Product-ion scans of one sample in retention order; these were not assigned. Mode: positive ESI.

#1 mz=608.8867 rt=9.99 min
strong (>30%): 200.9511 226.9514
medium (5-30%): 129.0539 134.9991 158.9633 201.9529 261.1692 265.9576 267.9606 336.9269

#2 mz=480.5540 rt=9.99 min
strong (>30%): 480.5533
medium (5-30%): 123.1167 158.9674 204.0119 226.9549 233.1156 258.8962 275.1858 289.1591 477.5241

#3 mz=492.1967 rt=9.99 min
strong (>30%): 116.0549 263.9258 264.9285 265.9258 266.9300 267.9279 268.9283 490.1981 492.1939
medium (5-30%): 218.9205

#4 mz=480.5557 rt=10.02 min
strong (>30%): 480.5504
medium (5-30%): 156.1096
weak (<5%): 121.0605 214.0676 258.2758 270.3209 276.1271 304.1510 320.8790 433.3312

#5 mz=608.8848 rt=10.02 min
strong (>30%): 200.9515 336.9258 362.9317 404.9146
medium (5-30%): 172.1160 226.9513 268.9457 355.2469 447.8938 606.4048

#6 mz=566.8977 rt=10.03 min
strong (>30%): 158.9633 226.9511
medium (5-30%): 90.9811 185.1255 251.2329 252.1801 252.8759 267.2531 362.9254 498.1977

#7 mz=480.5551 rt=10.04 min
strong (>30%): 480.5506
medium (5-30%): 242.2855 293.1277
weak (<5%): 123.0346 141.0753 158.9618 221.1096 369.1461 478.5209 479.0544

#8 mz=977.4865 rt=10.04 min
strong (>30%): 226.9499 430.9156 566.8911 773.5110 775.5269 795.5073 796.4954
medium (5-30%): 634.8828 702.8641 838.8395

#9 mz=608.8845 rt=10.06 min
strong (>30%): 200.9504
medium (5-30%): 163.1170 201.9525 202.9559 207.1337 226.9542 241.2068 268.9342 336.9247 379.9244

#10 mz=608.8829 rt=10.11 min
strong (>30%): 200.9502
medium (5-30%): 129.9893 158.9626 226.9518 255.1082 265.9609 294.9391 336.9227 404.9197 527.4312

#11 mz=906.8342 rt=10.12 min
strong (>30%): 226.9462 362.9221 430.9127 498.9004 566.8907 635.8849 773.5154
medium (5-30%): 158.9609 431.9163 567.8890

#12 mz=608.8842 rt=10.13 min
strong (>30%): 200.9504
medium (5-30%): 226.9515 270.9736 325.0373 336.9225 350.1586 405.9242 481.3564 525.3267 538.4260

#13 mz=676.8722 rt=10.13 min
strong (>30%): 200.9489 226.9522 270.9830 336.9262 404.9134 472.9009
medium (5-30%): 239.9552 243.9331 336.9734 661.4624

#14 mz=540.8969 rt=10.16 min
strong (>30%): 200.9513 226.9525
medium (5-30%): 129.9860 135.0026 135.1183 158.9615 191.1739 265.9574 427.1954 539.3311

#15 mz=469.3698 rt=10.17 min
strong (>30%): 129.9870 466.5379 467.5349
medium (5-30%): 197.9717 200.9467 202.9521 242.2918 453.3127 467.1199 469.3667

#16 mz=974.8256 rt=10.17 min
strong (>30%): 226.9495 430.9155 469.3681 498.9077 566.8910 634.8953 702.8533
medium (5-30%): 362.9256 423.8946 470.3727

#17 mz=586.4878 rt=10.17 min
strong (>30%): 200.9496 226.9498 586.4794
medium (5-30%): 107.9660 158.9624 175.1444 243.2065 404.9148 433.3506 584.5334

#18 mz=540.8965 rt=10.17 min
strong (>30%): 200.9504 226.9443 265.9649 336.9283 538.5920
medium (5-30%): 129.9865 246.0610 427.8785 507.2934 539.1099

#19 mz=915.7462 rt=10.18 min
strong (>30%): 469.3660 470.3669
medium (5-30%): 226.9509 336.9278 362.9298 404.9068 425.9417 430.9218 602.7899 770.8608

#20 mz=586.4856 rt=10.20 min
strong (>30%): 158.9595 586.4813
medium (5-30%): 106.9507 191.1467 200.9486 226.9483 243.9402 247.1950 265.9541 336.9197

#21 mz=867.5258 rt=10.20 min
strong (>30%): 226.9492 498.9045 799.5363 800.5293
medium (5-30%): 151.1238 294.9390 362.9221 404.9179 420.8913 802.5391

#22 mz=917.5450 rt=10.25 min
strong (>30%): 849.5552 850.5464
medium (5-30%): 226.9518 338.2721 430.9193 563.3542 634.8780 851.5674 871.5300 915.6049

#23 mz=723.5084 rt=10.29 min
strong (>30%): 107.9722 158.9623 226.9491 265.9565 270.0028 336.9267 362.9241 430.9220 472.9069 685.4529

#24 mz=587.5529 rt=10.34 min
strong (>30%): 587.5554
medium (5-30%): 113.9763 135.0012 161.1299 176.9352 223.1271 381.2980 404.9153 499.3471 585.4630

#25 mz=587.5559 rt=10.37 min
strong (>30%): 587.5489
medium (5-30%): 121.0692 129.9869 200.9580 201.1731 318.2213 336.9269 337.3123 584.8718 586.0372

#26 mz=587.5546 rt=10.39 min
strong (>30%): 587.5512
medium (5-30%): 200.9565 211.0294 226.9465 231.1681 310.2443 315.1432 332.9181 383.1534 487.3274

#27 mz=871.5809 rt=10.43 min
strong (>30%): 158.9636 226.9532 362.9203 430.9171 494.5682 592.2821 593.2795 594.2795 871.5831
medium (5-30%): 242.9210

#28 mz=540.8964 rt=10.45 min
strong (>30%): 158.9601 200.9504 226.9494
medium (5-30%): 174.9473 201.9617 243.9370 357.1624 520.5952 538.5915 538.8158

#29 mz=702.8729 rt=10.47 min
strong (>30%): 226.9493 362.9270
medium (5-30%): 158.9625 294.9387 363.9288 364.9334 430.9117 431.9162
weak (<5%): 145.0814 504.8616

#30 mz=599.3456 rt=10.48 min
strong (>30%): 226.9479 487.2114 599.3404
medium (5-30%): 158.9629 240.1062 301.8908 331.1058 487.3965 488.2162 596.5898

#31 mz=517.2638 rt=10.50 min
strong (>30%): 517.2584
medium (5-30%): 128.9625 158.9628 228.9493 305.2084 347.2440 487.2854 488.2256 489.2530 515.3370

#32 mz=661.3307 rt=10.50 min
strong (>30%): 194.1249 224.1357 240.1106 661.3246
medium (5-30%): 216.9293 225.0845 226.9558 284.1016 396.2263 659.4841

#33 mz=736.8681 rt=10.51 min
strong (>30%): 226.9504 430.9154 494.5473
medium (5-30%): 158.9617 423.1434 498.8898 502.8768 566.8994 634.8745 702.8827

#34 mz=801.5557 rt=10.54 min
strong (>30%): 801.5485
medium (5-30%): 226.9513 362.9269 394.8877 498.8986 573.4875 693.8480 702.8655 799.4719 799.5663

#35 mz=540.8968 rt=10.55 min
strong (>30%): 129.9859 200.9484 538.5966
medium (5-30%): 134.9973 158.9602 201.9487 243.9353 251.1811 265.9620 426.2273

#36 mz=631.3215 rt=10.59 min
strong (>30%): 226.9494
medium (5-30%): 158.9639 194.1258 225.0911 240.1113 285.1076 362.9260 367.1889 396.2262 629.4677

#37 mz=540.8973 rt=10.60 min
strong (>30%): 200.9507 538.5862
medium (5-30%): 165.1224 261.1064 268.2913 282.3209 337.1682 494.5311 539.2662 539.3480

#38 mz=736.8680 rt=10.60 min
strong (>30%): 226.9500 430.9095 494.5549
medium (5-30%): 253.1000 253.1475 293.1610 362.9225 374.2137 439.0955 706.8377

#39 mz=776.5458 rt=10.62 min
strong (>30%): 226.9478 362.9257 437.3390 498.8956 573.3077 574.3135
medium (5-30%): 227.0286 380.1276 430.9192 436.8580

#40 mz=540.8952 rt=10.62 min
strong (>30%): 200.9517
medium (5-30%): 132.9872 135.0066 158.9679 191.0946 202.9943 224.1381 250.1830 265.9559 538.5957

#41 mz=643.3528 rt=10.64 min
strong (>30%): 427.1926
medium (5-30%): 195.1394 226.9509 229.1473 271.0841 315.0667 317.0634 428.1989 429.1905 437.3302

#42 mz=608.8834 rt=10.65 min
strong (>30%): 226.9524 336.9262
medium (5-30%): 158.9637 200.9466 265.9581 268.9435 337.9330 404.9158 472.9021 606.4243

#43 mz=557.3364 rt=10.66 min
strong (>30%): 209.1122 557.3305
medium (5-30%): 180.1092 210.1172 211.1292 225.0887 227.1247 293.2035 322.2430 445.1999

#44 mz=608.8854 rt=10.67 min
strong (>30%): 200.9501 336.9244
medium (5-30%): 158.9603 174.9366 226.9500 265.9648 266.9644 289.0380 311.9239 606.3984

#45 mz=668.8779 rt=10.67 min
strong (>30%): 158.9631 226.9476 362.9267 430.9128
medium (5-30%): 129.9927 159.9662 263.1615 270.9671 394.8925 665.4688

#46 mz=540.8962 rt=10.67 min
strong (>30%): 200.9494 538.5924
medium (5-30%): 106.9628 158.9581 201.9515 204.0612 226.9486 227.1058 266.9622 284.3070

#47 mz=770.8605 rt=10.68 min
strong (>30%): 226.9499 362.9277 430.9123
medium (5-30%): 150.1292 158.9625 294.9385 363.9275 498.9037 566.8787 634.8674

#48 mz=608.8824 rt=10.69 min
strong (>30%): 200.9506 226.9511 336.9253
medium (5-30%): 193.0810 227.9536 265.9620 266.9799 327.2375 362.9208 472.9125

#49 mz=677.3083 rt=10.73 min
strong (>30%): 200.9930 226.9953 271.1378 336.9995
medium (5-30%): 194.1689 266.0184 272.1396 273.1306 289.1590 365.3419

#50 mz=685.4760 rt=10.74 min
strong (>30%): 195.0995 226.9962 243.9920 393.3661 395.2632 419.0166 608.6315 613.5616 682.5826 683.5710

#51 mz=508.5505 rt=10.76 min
strong (>30%): 508.5452
medium (5-30%): 158.9629 214.9816 231.0975 239.9547 249.1449 271.1444 284.3041 334.2725 506.5665

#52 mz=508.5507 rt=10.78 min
strong (>30%): 508.5451
medium (5-30%): 121.0997 158.9724 183.1218 226.9529 371.1643 506.4187
weak (<5%): 171.1145 286.3325 352.3526

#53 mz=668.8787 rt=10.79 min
strong (>30%): 226.9501 362.9225
medium (5-30%): 228.1310 294.9377 430.9176 447.9099 498.9040 566.9017 570.8916 667.3068

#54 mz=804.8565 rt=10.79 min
strong (>30%): 226.9495 430.9113 498.8939 801.5473 802.5573
medium (5-30%): 158.9651 401.9292 568.9056 702.8676 702.9072

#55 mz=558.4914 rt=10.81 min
strong (>30%): 558.4877
medium (5-30%): 158.9634 177.0777 179.1841 216.9229 226.9499 227.9543 242.8498 256.2003 298.9145

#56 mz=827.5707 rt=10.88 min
strong (>30%): 226.9506 827.5598
medium (5-30%): 90.9768 336.9284 362.9255 430.9101 486.9117 489.9069 498.8974 791.2222

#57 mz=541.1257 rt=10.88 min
strong (>30%): 158.9650 200.9482 541.1190
medium (5-30%): 106.9505 129.9855 226.9517 334.9746 384.1257 481.3372 538.5876

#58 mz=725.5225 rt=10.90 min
strong (>30%): 226.9509 685.4275 725.5156
medium (5-30%): 268.9636 336.9457 362.9189 435.2000 686.4186 687.4610 723.4877

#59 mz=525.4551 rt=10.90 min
strong (>30%): 525.4502
medium (5-30%): 187.0691 207.0151 220.8992 226.9487 232.0338 388.1553 393.2970 457.3595 522.6042

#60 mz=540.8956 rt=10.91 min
strong (>30%): 129.9858 200.9499 226.9496 265.9643 336.9292 538.5942
medium (5-30%): 109.1041 242.9363 531.6497 538.5492

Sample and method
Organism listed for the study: Scleractinia
MS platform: maXis
Preparation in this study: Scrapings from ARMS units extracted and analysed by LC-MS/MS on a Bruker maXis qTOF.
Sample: material: ARMS unit scrapings; method: maXis qTOF LC-MS; setting: coral reef with pH gradient, Papua New Guinea
Title: Papua New Guinea pH gradient ARMS
Keywords: marine, coral, ARMS
